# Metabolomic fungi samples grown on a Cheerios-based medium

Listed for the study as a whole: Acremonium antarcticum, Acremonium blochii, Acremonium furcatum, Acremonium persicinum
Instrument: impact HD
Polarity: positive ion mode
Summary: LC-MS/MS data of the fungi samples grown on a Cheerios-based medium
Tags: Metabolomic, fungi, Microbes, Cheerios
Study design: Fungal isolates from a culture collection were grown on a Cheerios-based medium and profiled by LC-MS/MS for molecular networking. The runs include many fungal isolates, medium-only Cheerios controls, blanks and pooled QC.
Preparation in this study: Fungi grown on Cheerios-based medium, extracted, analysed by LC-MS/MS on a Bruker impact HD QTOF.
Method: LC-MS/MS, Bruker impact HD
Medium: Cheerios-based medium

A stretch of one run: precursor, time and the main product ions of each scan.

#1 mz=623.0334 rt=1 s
M/Z | Height
269.935 | 52
289.943 | 71
291.942 | 43
331.955 | 110
349.966 | 50
351.959 | 71
393.970 | 199
395.962 | 52
413.977 | 101
415.975 | 128
455.989 | 186
457.988 | 59
475.994 | 167
477.991 | 321
540.006 | 844
541.008 | 68
558.013 | 257
623.031 | 999

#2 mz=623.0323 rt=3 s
M/Z | Height
125.991 | 65
247.929 | 46
289.941 | 52
331.953 | 110
333.948 | 58
351.962 | 70
393.972 | 146
395.968 | 54
413.976 | 107
415.971 | 129
455.985 | 204
457.978 | 58
475.994 | 157
477.989 | 254
540.007 | 999
541.008 | 118
558.015 | 279
623.032 | 986

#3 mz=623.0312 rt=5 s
M/Z | Height
287.947 | 40
289.940 | 56
290.924 | 53
329.958 | 49
331.953 | 54
351.959 | 75
393.970 | 127
413.977 | 113
415.967 | 76
455.988 | 144
457.985 | 46
475.999 | 132
477.987 | 229
540.008 | 755
541.004 | 66
558.018 | 272
559.022 | 41
623.032 | 999

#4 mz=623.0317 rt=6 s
M/Z | Height
331.955 | 77
333.950 | 42
351.960 | 56
352.947 | 39
353.958 | 51
373.964 | 44
391.971 | 37
393.969 | 141
413.978 | 91
415.966 | 77
455.987 | 171
475.996 | 179
477.989 | 347
494.002 | 42
540.005 | 705
541.009 | 84
558.018 | 268
623.031 | 999

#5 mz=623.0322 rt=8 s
M/Z | Height
269.937 | 54
329.958 | 49
331.952 | 91
351.959 | 66
371.972 | 52
393.970 | 174
395.973 | 44
413.977 | 139
415.972 | 114
455.990 | 207
457.980 | 81
475.989 | 154
477.990 | 409
478.991 | 77
540.006 | 849
541.008 | 117
558.015 | 251
623.034 | 999

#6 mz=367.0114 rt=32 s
M/Z | Height
111.044 | 416
126.947 | 111
139.038 | 126
142.942 | 253
144.958 | 189
160.953 | 186
162.969 | 95
165.066 | 178
166.980 | 210
170.938 | 236
179.032 | 210
184.990 | 823
195.075 | 184
198.970 | 130
203.002 | 184
209.078 | 123
279.031 | 999
280.035 | 94

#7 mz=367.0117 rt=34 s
M/Z | Height
111.043 | 457
126.947 | 107
142.943 | 191
144.959 | 155
152.938 | 114
160.955 | 117
166.978 | 249
170.936 | 328
179.032 | 258
182.994 | 121
184.989 | 999
185.994 | 113
198.968 | 178
203.001 | 263
209.078 | 153
211.058 | 119
279.032 | 838
280.035 | 133

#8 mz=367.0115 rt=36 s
M/Z | Height
111.045 | 186
142.942 | 258
144.957 | 165
154.954 | 117
160.952 | 133
162.967 | 113
166.979 | 318
170.937 | 317
179.030 | 132
184.990 | 990
185.993 | 132
198.970 | 120
203.001 | 215
209.079 | 108
216.979 | 135
224.013 | 111
279.031 | 999
280.034 | 140

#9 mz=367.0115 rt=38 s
M/Z | Height
111.044 | 371
126.948 | 84
142.944 | 256
144.958 | 145
160.954 | 165
162.969 | 106
166.978 | 391
170.938 | 213
179.031 | 123
184.990 | 999
198.969 | 130
203.000 | 200
209.079 | 132
211.056 | 85
216.979 | 127
265.013 | 145
279.032 | 816
280.033 | 127

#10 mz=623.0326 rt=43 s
M/Z | Height
289.941 | 62
291.937 | 41
317.065 | 66
331.952 | 74
351.960 | 94
353.962 | 52
393.969 | 190
395.966 | 44
413.977 | 148
415.974 | 118
455.989 | 185
475.995 | 181
477.991 | 354
478.984 | 48
540.003 | 696
541.007 | 110
558.016 | 284
623.032 | 999

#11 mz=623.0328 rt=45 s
M/Z | Height
267.941 | 45
291.935 | 39
317.064 | 72
323.108 | 61
329.961 | 38
331.954 | 73
351.960 | 116
393.967 | 174
413.979 | 136
415.972 | 109
455.990 | 164
457.980 | 61
475.993 | 157
477.992 | 370
540.006 | 783
541.010 | 125
558.017 | 279
623.033 | 999

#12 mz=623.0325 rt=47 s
M/Z | Height
274.932 | 63
289.946 | 78
317.067 | 65
323.110 | 388
331.953 | 143
351.960 | 96
353.953 | 66
393.968 | 238
413.978 | 136
415.970 | 105
455.988 | 176
475.994 | 181
477.990 | 411
478.987 | 84
540.008 | 972
541.009 | 138
558.018 | 367
623.032 | 999

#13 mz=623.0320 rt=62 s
M/Z | Height
321.095 | 50
323.110 | 57
331.952 | 96
333.946 | 62
351.959 | 73
373.967 | 39
393.971 | 142
413.977 | 110
415.967 | 107
455.987 | 141
457.978 | 57
475.994 | 225
477.990 | 316
478.990 | 55
540.006 | 928
541.008 | 89
558.017 | 261
623.033 | 999

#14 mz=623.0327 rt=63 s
M/Z | Height
274.930 | 39
291.939 | 39
323.114 | 66
331.951 | 74
333.948 | 45
351.963 | 57
353.959 | 45
393.971 | 199
413.979 | 116
415.971 | 100
455.989 | 171
457.982 | 54
475.992 | 201
477.989 | 370
540.005 | 761
541.009 | 67
558.019 | 282
623.033 | 999

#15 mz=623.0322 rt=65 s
M/Z | Height
274.930 | 38
287.942 | 37
289.945 | 42
323.107 | 39
331.949 | 63
333.951 | 35
393.970 | 190
395.968 | 38
413.975 | 121
415.968 | 118
455.989 | 87
457.984 | 55
475.996 | 121
477.989 | 218
540.007 | 681
541.013 | 84
558.017 | 299
623.033 | 999

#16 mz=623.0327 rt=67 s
M/Z | Height
269.935 | 45
287.949 | 45
289.945 | 53
290.927 | 39
329.959 | 42
331.952 | 46
351.960 | 55
393.971 | 206
413.981 | 81
415.974 | 106
455.990 | 130
457.985 | 51
475.991 | 129
477.989 | 321
540.007 | 740
541.007 | 92
558.016 | 207
623.032 | 999

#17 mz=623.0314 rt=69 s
M/Z | Height
269.938 | 42
289.942 | 47
309.949 | 38
311.945 | 42
329.957 | 46
331.957 | 53
351.958 | 62
393.969 | 148
413.979 | 68
415.975 | 95
455.989 | 128
457.984 | 57
475.997 | 148
477.989 | 237
540.006 | 683
541.008 | 87
558.018 | 254
623.033 | 999

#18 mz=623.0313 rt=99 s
M/Z | Height
247.928 | 40
269.936 | 42
287.948 | 57
289.946 | 52
311.946 | 63
331.955 | 114
351.960 | 99
393.971 | 209
413.971 | 96
415.972 | 129
455.990 | 155
457.988 | 39
475.993 | 210
477.989 | 367
540.006 | 851
541.011 | 106
558.019 | 256
623.032 | 999

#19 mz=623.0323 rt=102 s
M/Z | Height
287.952 | 42
289.944 | 63
290.008 | 37
323.109 | 41
331.953 | 92
351.964 | 58
393.970 | 168
413.976 | 158
415.974 | 120
455.986 | 90
457.988 | 65
475.995 | 171
477.988 | 268
540.007 | 705
541.010 | 114
558.015 | 278
623.033 | 999

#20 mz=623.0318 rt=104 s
M/Z | Height
269.936 | 51
289.941 | 71
291.940 | 64
323.112 | 62
331.954 | 103
333.948 | 49
351.960 | 75
393.970 | 196
413.977 | 88
415.971 | 149
455.987 | 177
475.993 | 175
477.989 | 365
540.006 | 948
541.008 | 111
558.017 | 395
559.015 | 56
623.033 | 999

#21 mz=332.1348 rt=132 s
M/Z | Height
83.049 | 38
111.044 | 539
112.047 | 59
113.059 | 195
123.046 | 46
125.064 | 38
135.044 | 35
139.038 | 999
140.040 | 82
141.056 | 219
149.059 | 99
151.038 | 46
157.049 | 161
158.053 | 60
177.025 | 41
179.108 | 44
185.090 | 40
189.056 | 39

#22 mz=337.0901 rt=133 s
M/Z | Height
97.063 | 106
123.080 | 57
145.004 | 63
179.030 | 388
181.046 | 999
181.082 | 61
182.052 | 72
183.061 | 97
199.060 | 124
212.083 | 59
225.025 | 59
249.165 | 55
269.058 | 55
335.186 | 95
337.092 | 743

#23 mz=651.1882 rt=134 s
M/Z | Height
139.039 | 18
169.049 | 27
179.031 | 76
181.047 | 195
182.051 | 33
199.058 | 53
325.095 | 42
335.068 | 23
337.090 | 999
337.158 | 19
338.095 | 130
339.105 | 85
341.065 | 19
341.116 | 18
347.071 | 25
349.088 | 30
350.089 | 18
381.196 | 20

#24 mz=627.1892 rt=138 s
M/Z | Height
169.046 | 302
170.051 | 39
183.060 | 62
321.057 | 35
321.099 | 34
323.111 | 379
324.112 | 100
325.090 | 999
326.091 | 142
337.094 | 28
343.103 | 39
347.074 | 31
542.009 | 43
624.033 | 197
625.028 | 52

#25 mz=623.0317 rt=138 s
M/Z | Height
289.940 | 69
321.060 | 69
321.097 | 102
323.110 | 115
325.092 | 110
331.957 | 67
351.959 | 101
373.965 | 91
393.969 | 179
413.976 | 152
415.971 | 141
455.989 | 182
475.994 | 193
477.989 | 343
540.006 | 944
541.011 | 123
558.017 | 338
623.032 | 999

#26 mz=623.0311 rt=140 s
M/Z | Height
289.945 | 68
321.096 | 56
325.091 | 48
331.952 | 89
349.961 | 69
351.960 | 58
393.971 | 136
395.965 | 72
413.976 | 117
415.973 | 140
455.987 | 130
457.980 | 68
475.997 | 225
477.990 | 362
540.006 | 784
541.009 | 114
558.015 | 247
623.032 | 999

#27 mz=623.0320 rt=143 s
M/Z | Height
319.079 | 77
321.097 | 123
323.105 | 59
325.088 | 61
331.953 | 86
351.957 | 66
393.971 | 131
413.977 | 137
415.973 | 99
455.986 | 161
457.975 | 60
475.993 | 202
477.989 | 274
478.987 | 59
540.006 | 866
541.014 | 72
558.020 | 311
623.033 | 999

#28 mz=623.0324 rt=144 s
M/Z | Height
289.944 | 46
307.080 | 38
321.095 | 157
322.101 | 59
323.104 | 48
331.952 | 75
351.957 | 89
353.955 | 36
393.968 | 228
413.974 | 110
415.971 | 79
455.990 | 96
475.993 | 150
477.990 | 297
540.005 | 765
541.009 | 141
558.011 | 226
623.032 | 999

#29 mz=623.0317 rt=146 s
M/Z | Height
183.062 | 168
199.059 | 97
289.939 | 48
307.079 | 753
308.082 | 115
321.096 | 125
331.954 | 89
393.972 | 169
413.979 | 91
415.973 | 151
455.989 | 154
457.986 | 52
475.997 | 192
477.991 | 279
540.006 | 789
541.011 | 79
558.016 | 197
623.032 | 999

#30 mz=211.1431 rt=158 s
M/Z | Height
91.055 | 49
98.062 | 33
105.044 | 32
105.070 | 25
109.063 | 33
119.048 | 231
123.043 | 37
123.079 | 28
131.083 | 60
137.058 | 66
147.042 | 82
150.030 | 161
150.056 | 28
151.036 | 38
165.055 | 999
166.059 | 99
193.053 | 60
194.027 | 80
